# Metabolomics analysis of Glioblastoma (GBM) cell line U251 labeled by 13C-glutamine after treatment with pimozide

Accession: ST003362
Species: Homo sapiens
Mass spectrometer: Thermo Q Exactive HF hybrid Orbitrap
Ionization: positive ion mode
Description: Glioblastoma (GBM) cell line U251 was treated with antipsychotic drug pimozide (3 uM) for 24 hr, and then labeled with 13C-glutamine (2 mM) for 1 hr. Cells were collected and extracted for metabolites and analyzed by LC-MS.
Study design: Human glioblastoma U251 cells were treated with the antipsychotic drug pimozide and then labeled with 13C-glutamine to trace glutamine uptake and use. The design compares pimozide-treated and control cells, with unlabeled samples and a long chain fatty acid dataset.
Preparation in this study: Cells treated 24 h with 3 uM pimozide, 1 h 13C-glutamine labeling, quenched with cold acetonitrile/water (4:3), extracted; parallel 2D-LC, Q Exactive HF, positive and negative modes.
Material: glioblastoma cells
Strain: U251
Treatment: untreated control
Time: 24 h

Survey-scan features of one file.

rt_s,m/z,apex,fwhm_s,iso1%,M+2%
426,269.039,6.7e5,3,-,-
426,184.058,5.1e5,2,-,-
426,296.008,2.5e5,2,-,-
426,206.040,1.1e6,2,-,-
426,228.021,7.6e5,2,-,-
426,247.057,6.0e5,2,-,-
426,310.024,3.0e5,2,-,-
426,373.023,2.3e5,2,-,-
426,118.061,3.2e5,3,-,-
426,441.011,2.1e5,1,-,-
426,359.008,1.9e5,2,-,-
426,378.011,1.9e5,2,-,-
426,144.065,3.0e5,3,-,-
427,651.976,1.5e5,3,-,-
427,583.989,2.4e5,3,-,-
428,433.999,6.2e5,3,20,-
428,367.007,1.5e5,1,-,-
428,419.985,8.9e5,4,-,-
428,366.011,4.0e5,3,-,-
428,337.981,7.6e5,3,-,-
428,501.988,5.2e5,4,-,-
428,516.002,2.6e5,4,26,-
428,539.041,2.1e5,2,-,-
428,659.998,1.9e5,2,-,-
428,443.026,3.9e5,3,-,-
428,271.952,1.9e5,2,-,-
428,448.014,1.8e5,3,-,-
428,202.006,9.9e5,3,-,-
428,187.990,5.4e5,3,-,-
428,135.977,3.9e5,3,-,-
428,176.040,3.5e5,4,-,-
428,285.967,3.4e5,3,-,-
428,217.017,2.1e5,2,-,-
428,510.011,6.7e5,3,-,-
428,592.014,5.5e5,3,11,-
428,461.056,5.0e5,3,-,-
428,390.010,3.8e5,3,-,-
428,529.044,3.1e5,2,-,-
428,299.019,2.8e5,2,-,-
428,285.004,2.2e5,2,-,-
